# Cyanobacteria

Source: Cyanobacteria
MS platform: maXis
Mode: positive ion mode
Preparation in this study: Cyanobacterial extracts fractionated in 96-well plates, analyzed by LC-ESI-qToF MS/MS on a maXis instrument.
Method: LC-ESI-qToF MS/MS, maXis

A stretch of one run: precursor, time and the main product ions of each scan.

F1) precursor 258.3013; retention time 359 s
44.967=38.5
101.954=54.8
127.110=33.7
135.066=35.6
143.999=34.6
156.994=49.0
169.979=43.3
176.010=38.5
178.943=43.3
179.962=63.5
189.167=39.4
201.027=51.9
207.176=51.9
208.939=48.1
239.226=43.3
240.233=55.8
247.249=38.5
256.260=73.1
256.297=100.0
256.745=39.4

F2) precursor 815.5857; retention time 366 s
226.949=69.5
227.129=62.7
233.003=62.7
247.121=71.2
300.147=62.7
319.215=69.5
325.156=76.2
353.271=79.7
369.187=62.7
371.165=62.7
413.156=100.0
451.173=91.5
488.858=74.6
494.808=67.8
525.798=91.5
567.743=74.6
623.741=76.2
645.716=84.7
649.885=94.9
676.794=64.4
693.815=78.0
752.387=69.5

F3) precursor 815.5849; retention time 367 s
134.085=83.0
209.117=64.4
217.198=67.8
226.958=62.7
233.027=71.2
257.151=69.5
263.144=76.2
366.221=69.5
389.151=67.8
398.364=76.2
489.267=66.1
533.336=59.3
644.755=61.0
713.755=79.7
714.750=61.0
725.817=72.9
735.165=98.3
737.326=66.1
758.366=100.0
769.488=64.4
778.318=84.7
813.580=71.2

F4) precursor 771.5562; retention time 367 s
189.169=76.8
226.955=73.2
288.157=64.3
297.107=98.2
319.894=71.4
350.888=69.6
365.137=67.9
396.261=91.0
408.115=67.9
421.021=73.2
510.086=71.4
579.066=75.0
608.682=87.5
640.402=83.9
670.703=71.4
712.814=73.2
719.333=62.5
724.059=67.9
730.957=100.0
767.542=57.1
768.561=62.5

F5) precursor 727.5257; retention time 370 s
98.060=71.3
179.121=65.2
184.077=60.6
298.106=62.2
365.133=69.7
371.166=68.2
485.138=81.9
498.289=65.2
502.933=80.3
563.819=86.4
579.210=91.0
583.091=77.3
587.096=66.7
600.301=71.3
609.974=80.3
614.401=63.7
651.276=100.0
661.965=78.8
663.225=62.2
723.877=63.7
724.506=75.8
725.554=66.7

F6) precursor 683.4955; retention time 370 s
218.090=71.0
220.933=64.5
262.157=72.6
271.149=66.1
331.172=66.1
341.303=66.1
350.884=71.0
484.831=72.6
507.326=69.4
557.020=80.7
558.204=66.1
586.807=75.8
598.329=72.6
606.078=69.4
616.880=82.3
618.720=87.2
636.178=67.8
661.038=79.1
672.075=67.8
679.483=80.7
680.116=100.0
680.449=69.4

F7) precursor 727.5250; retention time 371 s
132.986=61.3
214.080=85.5
225.811=69.4
227.957=77.4
255.068=77.4
274.129=62.9
289.219=66.1
293.216=67.7
317.901=87.1
365.194=69.4
372.160=77.4
422.889=83.9
500.139=74.2
525.112=66.1
538.825=83.9
567.772=64.5
569.395=62.9
588.762=72.6
649.738=64.5
678.053=71.0
684.536=72.6
723.503=100.0

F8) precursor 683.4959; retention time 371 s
123.938=81.0
196.953=66.7
226.957=65.1
262.257=71.5
305.251=60.3
315.051=69.9
367.289=58.7
373.163=60.3
378.062=74.6
449.766=100.0
466.954=66.7
474.393=60.3
475.156=81.0
481.830=58.7
509.282=60.3
557.176=60.3
611.249=71.5
614.382=65.1
617.608=65.1
633.937=71.5
663.461=73.0
681.498=69.9

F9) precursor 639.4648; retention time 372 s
135.004=67.2
171.095=67.2
184.069=68.8
197.127=57.8
220.930=100.0
284.930=59.4
333.946=67.2
335.133=64.0
355.782=56.3
363.978=68.8
365.122=71.9
372.391=78.1
440.124=64.0
454.307=90.6
502.131=59.4
543.042=61.0
553.311=98.4
558.807=67.2
568.313=50.0
636.450=61.0
637.103=56.3
637.148=59.4

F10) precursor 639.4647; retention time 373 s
140.991=47.2
202.078=59.5
219.205=49.4
225.087=44.9
288.924=57.3
292.896=59.5
302.136=44.9
302.209=56.2
317.184=51.7
359.213=53.9
365.138=60.6
367.147=51.7
392.984=61.8
443.788=46.0
448.880=58.4
460.170=49.4
525.857=65.1
553.311=100.0
577.037=66.3
592.824=49.4
593.925=57.3
623.859=50.5

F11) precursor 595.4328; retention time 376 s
139.074=73.6
184.075=47.1
243.120=100.0
271.152=47.1
333.142=54.0
348.209=51.7
402.111=50.6
468.809=93.1
470.685=55.2
479.356=50.6
491.745=59.8
496.855=48.3
509.251=91.9
514.930=68.9
528.453=49.4
528.865=49.4
529.822=48.3
550.548=48.3
570.131=48.3
588.752=50.6
592.369=70.1
592.490=52.9

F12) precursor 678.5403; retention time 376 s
133.083=100.0
203.174=51.9
226.952=57.0
230.029=48.1
258.899=64.6
267.149=57.0
277.136=58.3
279.151=48.1
309.182=50.6
315.174=50.6
366.839=50.6
369.290=51.9
413.767=53.2
424.733=57.0
455.924=58.3
542.638=48.1
563.762=54.4
584.327=48.1
599.336=57.0
606.789=53.2
669.827=49.4
676.991=49.4

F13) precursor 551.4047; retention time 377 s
53.962=44.3
155.070=62.0
173.074=57.0
282.824=58.2
301.129=43.0
309.992=49.4
350.896=60.8
357.143=77.2
369.138=49.4
386.103=65.8
393.790=50.6
418.086=67.1
426.207=44.3
464.910=44.3
465.246=100.0
479.252=49.4
502.301=51.9
505.222=59.5
514.718=65.8

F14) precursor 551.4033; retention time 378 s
127.039=75.0
199.088=52.4
226.946=100.0
240.919=53.6
243.115=51.2
257.959=52.4
272.087=51.2
273.175=53.6
323.193=53.6
354.841=54.8
389.729=64.3
394.885=54.8
397.194=63.1
409.852=63.1
415.044=53.6
429.192=53.6
449.864=61.9
458.189=64.3
460.377=70.3
465.257=76.2
478.373=53.6
501.873=75.0

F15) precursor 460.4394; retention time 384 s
132.906=60.6
159.071=77.2
162.113=57.6
193.885=59.1
215.089=72.7
216.094=80.3
216.937=66.6
235.126=56.0
236.140=100.0
256.887=86.3
305.909=78.8
319.091=56.0
335.191=62.1
337.176=56.0
363.197=78.8
375.702=59.1
378.263=66.6
379.158=56.0
396.742=66.6
397.123=78.8
412.013=81.8
458.461=65.1

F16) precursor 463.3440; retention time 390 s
50.053=6.6
99.038=6.2
101.004=6.3
120.088=5.9
129.054=6.0
156.078=6.8
187.149=6.8
195.103=6.9
218.143=7.5
236.153=6.8
255.115=6.0
281.951=7.5
288.910=5.9
297.165=6.8
337.166=6.6
344.860=7.5
397.169=9.9
420.188=8.0
429.161=6.5
434.924=9.3
460.399=100.0
461.402=53.2

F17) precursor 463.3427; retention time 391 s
232.957=29.4
243.114=23.2
265.230=25.4
275.158=30.5
311.191=27.1
321.320=24.9
333.687=25.4
337.162=24.3
343.052=27.7
354.892=23.7
366.157=23.7
377.199=27.1
379.173=26.0
382.857=28.8
383.155=23.7
417.236=31.7
424.175=24.9
433.187=31.7
460.397=100.0
460.952=33.9
461.179=25.4
461.397=68.9

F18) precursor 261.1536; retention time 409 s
100.076=19.1
134.944=26.5
162.980=28.0
175.963=19.6
179.961=41.8
184.029=22.7
185.094=27.5
192.938=22.7
202.925=22.2
215.255=20.6
221.181=20.6
225.975=26.5
227.189=19.1
236.956=18.5
243.179=21.7
259.082=19.6
259.115=16.4
259.168=27.5
259.281=100.0

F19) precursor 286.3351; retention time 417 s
92.055=45.0
107.967=58.4
113.133=47.2
114.100=46.1
145.018=57.3
152.944=62.9
155.182=49.4
167.179=53.9
168.099=70.8
173.042=62.9
174.038=46.1
180.983=45.0
211.108=49.4
220.926=100.0
222.189=46.1
237.895=48.3
245.048=51.7
250.222=42.7
268.307=51.7
269.317=46.1
275.109=46.1
284.325=45.0

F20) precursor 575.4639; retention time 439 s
98.060=94.3
158.960=83.0
187.065=90.5
210.048=83.0
225.904=75.5
226.956=77.4
251.066=77.4
257.148=79.2
273.224=84.9
347.824=79.2
353.137=90.5
366.249=92.5
448.725=90.5
460.308=88.7
485.788=100.0
496.191=77.4
498.796=81.1
515.152=79.2
522.860=84.9
539.722=77.4
556.397=92.5
572.406=81.1

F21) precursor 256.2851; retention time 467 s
91.052=67.7
101.957=56.4
129.986=61.3
153.156=61.3
172.977=66.1
178.930=66.1
195.911=66.1
198.928=62.9
205.913=61.3
216.923=58.1
217.891=56.4
218.035=64.5
243.879=64.5
254.259=100.0

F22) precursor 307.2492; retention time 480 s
81.037=30.3
118.946=21.9
119.088=17.4
163.970=24.4
213.079=29.3
221.223=27.4
261.085=17.4
272.872=17.4
281.921=19.9
305.158=100.0

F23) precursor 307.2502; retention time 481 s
111.082=19.9
167.063=27.4
176.989=16.8
189.202=17.3
196.948=19.0
220.936=18.6
223.098=17.7
232.894=16.4
267.087=22.1
272.008=17.7
274.983=28.3
282.108=17.7
283.859=17.7
288.272=16.4
288.779=15.9
289.249=16.4
305.153=100.0

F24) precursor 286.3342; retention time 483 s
109.097=44.6
119.083=38.4
121.101=74.1
133.106=57.1
161.128=42.0
163.151=34.8
165.161=52.7
179.015=41.1
189.160=38.4
190.165=33.9
207.169=60.7
208.175=33.9
212.174=49.1
219.135=43.7
220.932=67.9
253.211=100.0
254.220=33.0
257.253=40.2
274.130=37.5
275.033=33.9
282.215=36.6
284.322=39.3

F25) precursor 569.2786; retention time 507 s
142.931=73.5
146.073=70.6
158.958=57.4
209.116=47.0
226.945=63.2
235.129=63.2
282.169=72.1
294.931=51.5
301.066=61.8
362.928=100.0
389.180=73.5
430.909=89.7
455.335=51.5
471.344=51.5
499.794=58.8
518.306=66.2
526.357=51.5
538.499=82.3
550.518=50.0
566.219=64.7

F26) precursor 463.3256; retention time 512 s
150.005=98.3
203.180=69.6
258.263=80.4
338.124=89.3
351.900=67.9
355.227=71.4
358.118=78.6
362.735=92.9
369.850=71.4
461.231=76.8
461.300=64.3
461.330=100.0
461.796=62.5

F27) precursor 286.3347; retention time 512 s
144.102=26.4
202.865=30.0
211.053=28.6
219.926=25.7
220.931=35.0
251.193=25.0
253.098=28.6
268.296=33.6
284.295=100.0

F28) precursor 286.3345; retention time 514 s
89.063=45.8
202.995=42.2
208.169=55.4
217.121=49.4
220.927=59.0
223.083=47.0
242.243=43.4
243.254=48.2
257.147=53.0
264.906=49.4
284.104=54.2
284.295=100.0

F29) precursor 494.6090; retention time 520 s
158.958=29.1
226.951=100.0
236.170=46.1
255.058=30.5
288.917=77.3
289.933=29.8
292.229=34.8
322.241=35.5
356.018=29.1
356.915=33.3
357.665=34.0
362.924=36.2
378.112=32.6
385.938=36.9
405.194=33.3
417.736=38.3
420.217=29.1
461.987=31.9
463.262=30.5
491.303=30.5
492.263=34.8
492.540=34.8

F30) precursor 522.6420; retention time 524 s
135.111=73.1
171.022=84.6
209.095=100.0
239.239=86.6
270.301=75.0
283.256=69.2
307.272=94.3
323.074=78.9
357.157=76.9
398.750=86.6
473.870=94.3
479.828=92.3
479.858=76.9
519.325=76.9
520.311=71.1
520.569=46.2

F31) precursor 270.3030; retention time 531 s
45.004=68.9
53.030=94.8
131.873=100.0
158.962=55.1
185.034=87.9
191.176=63.8
205.185=60.3
237.168=91.4

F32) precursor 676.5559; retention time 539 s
151.152=11.7
158.966=8.6
238.250=36.1
239.250=8.3
244.228=12.7
256.264=30.5
256.306=10.6
257.267=8.3
340.007=8.4
365.145=8.8
475.123=10.6
482.454=76.3
482.526=11.8
483.462=16.9
484.464=13.5
500.470=100.0
501.468=86.2
502.578=9.2
503.484=8.3
534.722=8.8
595.547=10.1
658.507=21.5

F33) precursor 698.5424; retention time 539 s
128.969=21.4
200.976=20.6
223.922=16.5
225.139=26.3
226.955=16.1
268.211=16.5
288.921=20.6
294.944=16.5
297.097=17.3
387.297=16.5
424.895=26.3
426.894=16.5
428.277=16.1
481.866=18.9
522.447=100.0
523.455=37.4
525.494=30.9
594.458=16.5
606.486=17.3
630.125=16.5
695.463=22.6
696.424=17.3

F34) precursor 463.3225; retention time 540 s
170.094=42.7
180.978=56.1
219.138=53.6
251.108=45.1
270.324=42.7
313.224=48.8
337.162=50.0
365.415=51.2
373.221=54.9
389.218=54.9
390.212=51.2
393.219=40.2
419.268=54.9
443.140=52.4
446.372=53.6
454.439=56.1
460.325=47.5
461.251=50.0
461.306=100.0

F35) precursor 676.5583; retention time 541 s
191.180=3.4
212.244=3.3
226.251=3.1
238.253=47.0
244.225=14.8
245.228=4.0
256.262=34.4
257.261=5.1
274.276=7.4
464.443=10.3
465.449=3.4
482.456=56.1
483.460=18.2
484.458=6.3
500.468=100.0
500.561=3.2
501.468=41.4
502.470=4.8
658.487=7.7
659.483=3.1

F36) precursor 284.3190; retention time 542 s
95.085=53.5
135.111=50.7
139.110=52.1
143.079=64.8
162.070=52.1
164.151=53.5
165.088=50.7
170.897=77.5
170.999=52.1
197.807=52.1
198.064=57.8
214.220=64.8
216.920=57.8
223.946=62.0
243.183=56.3
247.184=59.2
247.249=100.0
260.208=53.5
261.893=52.1
263.270=74.7
265.266=67.6
282.276=59.2

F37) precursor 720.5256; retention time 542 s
174.998=59.7
214.170=73.1
221.004=100.0
286.201=62.7
286.252=76.1
293.227=70.2
318.243=68.6
338.270=77.6
340.194=62.7
343.255=74.6
365.130=88.1
383.932=68.6
432.285=83.6
461.252=67.2
505.307=59.7
531.914=76.1
545.424=61.2
646.831=79.1
672.273=79.1
682.471=62.7
702.448=89.5
718.475=61.2

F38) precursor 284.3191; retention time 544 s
102.088=56.9
109.028=78.5
123.117=69.3
124.117=60.0
130.062=83.1
130.119=58.5
131.081=58.5
138.130=73.8
158.159=66.1
163.150=84.6
167.143=66.1
177.198=63.1
194.129=83.1
195.162=61.6
197.191=63.1
226.014=72.3
245.884=55.4
247.237=100.0
256.931=64.6
261.899=60.0
266.256=69.3
268.312=90.8

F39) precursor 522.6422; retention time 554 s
164.111=80.4
226.949=88.2
241.049=72.5
252.874=92.1
270.311=76.5
287.057=76.5
288.935=96.1
320.878=80.4
328.236=90.2
337.290=82.4
364.260=74.5
388.846=90.2
397.753=96.1
489.819=78.4
498.499=80.4
500.554=68.6
502.252=70.6
502.805=80.4
507.596=70.6
519.289=80.4
519.371=70.6
520.578=100.0

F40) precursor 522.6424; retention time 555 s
109.105=91.6
172.117=61.0
184.883=74.6
185.886=69.5
228.210=88.1
270.321=71.2
284.285=71.2
314.171=81.4
320.871=100.0
321.866=69.5
363.090=74.6
371.666=76.3
381.180=62.7
399.653=81.4
424.352=71.2
433.229=93.2
437.402=72.9
459.216=64.4
483.356=76.3
491.286=69.5
520.580=91.6
520.673=89.8

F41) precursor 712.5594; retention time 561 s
131.084=21.1
141.957=20.2
158.968=22.9
184.889=19.3
199.017=21.5
226.948=26.5
275.106=20.6
288.911=20.2
301.211=18.4
372.964=19.7
385.231=26.9
512.301=22.4
519.452=18.4
535.652=22.0
536.462=100.0
537.468=30.5
537.533=18.4
538.465=57.4
578.476=33.6
609.322=19.3
643.070=19.3
643.347=18.8

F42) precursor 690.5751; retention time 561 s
113.023=7.6
123.117=7.9
238.255=7.3
240.269=9.5
244.225=23.3
252.266=17.0
270.275=22.9
271.281=6.0
379.658=7.2
420.883=6.7
449.463=7.8
478.461=17.3
486.745=6.3
496.471=45.5
497.481=16.2
498.471=10.6
514.481=100.0
515.483=37.7
596.121=7.6
672.504=16.8
673.495=8.5
687.602=6.3

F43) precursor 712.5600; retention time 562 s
226.946=3.7
463.845=3.0
518.457=3.2
536.391=3.8
536.464=100.0
537.464=19.8
538.464=7.9
578.469=9.8
578.837=3.4
579.468=4.8
608.479=4.2
622.027=3.1
666.476=3.2
709.471=3.4
709.992=5.8

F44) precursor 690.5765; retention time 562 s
240.268=5.7
244.225=6.8
252.267=23.8
253.271=5.5
256.267=3.5
270.278=30.3
271.278=6.9
478.459=8.1
496.471=52.5
497.473=20.1
514.480=100.0
515.487=29.1
516.488=7.6
672.507=3.3

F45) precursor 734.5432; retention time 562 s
116.991=40.7
151.140=38.0
159.003=38.0
160.980=44.4
178.996=49.1
226.948=64.8
273.211=38.9
332.249=42.6
362.940=38.0
385.270=50.9
415.259=43.5
464.918=39.8
468.529=38.9
474.280=48.1
496.572=41.7
558.454=47.2
561.317=38.9
572.424=45.4
618.756=38.9
647.447=40.7
674.458=43.5
716.469=100.0

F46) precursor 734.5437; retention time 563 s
158.961=69.0
161.953=43.1
203.004=42.2
242.212=39.6
244.223=44.8
292.230=37.9
311.254=64.6
315.209=39.6
474.232=60.3
481.384=49.1
502.438=49.1
543.486=41.4
560.430=38.8
578.539=41.4
608.505=44.8
654.764=39.6
655.554=43.1
664.794=49.1
674.461=49.1
716.469=100.0
730.978=69.0
731.486=88.8

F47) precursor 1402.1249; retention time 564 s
226.962=5.3
357.081=4.6
362.935=4.2
447.915=4.1
497.467=4.1
514.474=5.2
530.522=5.0
647.983=4.2
653.787=4.4
702.490=6.6
711.492=4.5
712.496=100.0
713.498=70.7
713.808=4.7
714.500=15.2
757.330=4.2
977.421=4.4
1043.253=4.3
1088.557=4.1
1114.303=4.4
1264.798=4.4
1271.992=4.7

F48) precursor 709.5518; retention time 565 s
161.118=3.2
244.224=5.3
288.921=3.2
308.190=5.9
365.179=3.0
496.470=6.2
499.467=3.1
518.452=3.2
533.417=3.2
533.458=3.5
536.463=100.0
536.531=3.7
537.466=33.3
538.476=8.1
578.479=4.4
621.473=4.2
643.352=3.0
706.513=3.2

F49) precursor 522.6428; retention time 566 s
137.133=44.7
147.087=44.7
226.946=100.0
270.288=53.2
275.073=55.3
311.174=51.1
385.239=55.3
388.858=69.1
390.204=61.7
399.203=47.9
425.336=60.6
442.855=52.1
443.395=46.8
470.660=55.3
479.269=70.2
480.216=45.7
493.521=50.0
499.864=52.1
502.867=57.4
512.851=50.0
519.379=48.9
520.576=59.5

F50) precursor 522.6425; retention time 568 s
158.960=67.5
185.137=36.7
200.232=37.6
220.983=36.7
240.262=36.7
243.288=31.6
265.133=47.0
268.315=48.7
320.862=36.7
341.178=35.0
381.354=33.3
424.151=37.6
435.228=35.0
456.860=35.0
476.190=33.3
488.841=47.0
508.008=35.9
515.897=37.6
519.375=38.5
520.337=35.0
520.496=38.5
520.574=100.0

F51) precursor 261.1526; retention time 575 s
98.036=62.9
180.948=62.9
201.089=75.8
203.072=90.3
205.231=77.4
208.132=71.0
220.942=79.0
222.911=61.3
235.886=74.2
259.078=100.0
259.119=69.3
259.220=75.8
259.291=71.0

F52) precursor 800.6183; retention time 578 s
162.052=29.0
226.951=52.4
252.994=22.4
282.269=24.6
313.302=24.0
320.871=23.5
340.286=25.1
356.154=22.4
362.924=27.3
392.788=23.5
430.911=24.0
439.148=22.4
494.570=22.9
574.212=22.4
603.510=22.4
624.519=60.6
625.518=100.0
626.521=34.4
667.526=22.4
733.431=22.9
796.796=27.9
798.621=30.0

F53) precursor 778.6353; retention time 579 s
143.096=4.4
252.265=4.5
264.267=11.5
265.251=13.3
282.279=29.0
283.282=6.3
288.920=6.0
300.289=9.8
340.286=5.1
466.540=6.3
516.306=4.3
550.345=4.5
566.510=9.4
584.527=19.7
585.531=10.9
586.528=6.3
602.436=4.8
602.535=100.0
603.539=45.0
604.539=19.1
761.567=4.6
775.461=5.0

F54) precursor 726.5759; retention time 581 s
174.938=15.3
226.950=23.3
250.879=16.9
321.869=15.7
344.296=17.3
365.138=15.3
385.204=17.7
388.850=15.3
414.984=17.3
470.916=17.3
471.378=15.7
498.895=17.3
521.328=19.7
525.923=16.1
550.480=100.0
557.816=16.9
566.906=15.7
604.724=15.7
609.775=24.1
685.449=16.9
723.596=15.7
724.533=15.7

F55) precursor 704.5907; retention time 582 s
109.105=8.7
158.965=13.3
159.963=7.8
215.144=8.0
226.952=33.4
244.217=7.5
252.268=10.1
258.244=23.2
270.278=46.5
430.915=8.9
480.495=7.5
492.478=10.3
494.558=8.1
498.897=11.7
510.485=80.8
511.494=29.0
514.497=8.0
528.498=100.0
529.496=41.3
530.506=11.2
686.510=9.5
701.391=21.9

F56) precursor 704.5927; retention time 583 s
252.267=14.9
253.272=4.9
258.242=9.3
270.277=25.0
362.927=4.3
430.916=4.0
492.478=5.4
498.898=4.0
510.488=25.0
511.489=20.1
512.498=5.0
528.498=100.0
529.500=42.1
530.507=6.9
686.522=4.5

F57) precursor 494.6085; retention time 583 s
158.963=36.7
226.947=100.0
242.251=37.6
242.288=80.4
270.314=67.5
271.313=40.2
288.935=31.6
316.795=37.6
319.945=36.7
362.923=27.4
372.795=33.3
378.864=34.2
381.296=30.8
412.146=30.8
437.232=30.8
453.769=34.2
463.272=36.7
488.239=44.4
491.293=33.3
492.547=75.2

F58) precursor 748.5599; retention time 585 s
118.975=37.3
144.990=50.3
178.994=31.1
191.099=32.9
195.003=26.7
239.014=29.8
239.913=37.3
318.150=26.7
332.254=29.8
443.890=29.2
477.259=25.5
486.346=28.6
572.463=37.9
576.886=29.2
592.489=43.5
678.432=28.0
686.479=47.2
688.483=26.7
710.374=26.1
728.158=27.3
730.490=100.0
732.489=42.9

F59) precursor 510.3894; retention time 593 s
216.932=20.7
226.954=18.5
282.313=18.1
306.900=17.7
320.857=16.8
362.943=17.7
371.877=19.8
372.837=19.4
443.321=17.7
464.509=18.1
471.797=22.8
472.208=15.9
477.347=15.9
482.269=17.2
499.354=19.0
507.282=21.6
507.325=26.7
507.566=17.2
507.807=24.6
508.333=43.6
508.573=100.0
508.861=19.8

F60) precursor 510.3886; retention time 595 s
142.941=25.1
158.959=22.7
166.088=22.7
177.119=27.5
232.121=23.7
249.172=27.5
273.140=25.1
306.896=23.2
321.211=22.7
373.718=23.7
380.288=21.7
439.266=25.1
467.820=22.2
475.189=26.6
499.343=22.7
499.857=39.2
500.858=22.2
507.284=21.7
507.331=29.5
507.805=41.1
508.326=28.0
508.583=100.0

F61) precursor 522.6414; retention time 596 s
184.891=100.0
220.934=30.0
226.976=44.6
240.898=31.5
242.938=41.5
292.788=38.5
320.862=66.9
385.107=30.0
414.093=33.8
439.257=46.1
459.136=29.2
477.382=33.8
478.134=34.6
480.522=38.5
488.338=49.2
489.829=39.2
496.338=36.9
519.345=34.6
519.807=29.2
519.839=36.1
520.315=33.8
520.585=53.1

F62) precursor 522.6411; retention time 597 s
170.973=33.3
178.114=35.9
184.889=37.5
227.811=32.5
248.943=34.2
258.820=34.2
270.313=68.4
317.930=32.5
319.148=34.2
322.860=39.2
353.253=38.3
385.197=45.8
388.855=33.3
439.841=35.0
441.747=31.7
456.833=41.7
480.518=31.7
481.513=32.5
488.339=80.9
489.798=40.8
508.507=35.0
520.579=100.0

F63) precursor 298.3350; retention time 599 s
167.105=49.0
174.904=43.8
181.021=46.9
184.888=100.0
185.884=34.4
193.210=43.8
201.039=49.0
203.876=43.8
213.240=48.0
213.865=46.9
215.177=42.7
227.958=39.6
230.885=42.7
233.189=40.7
250.900=58.4
258.311=49.0
259.093=52.1
265.212=43.8
296.155=50.0
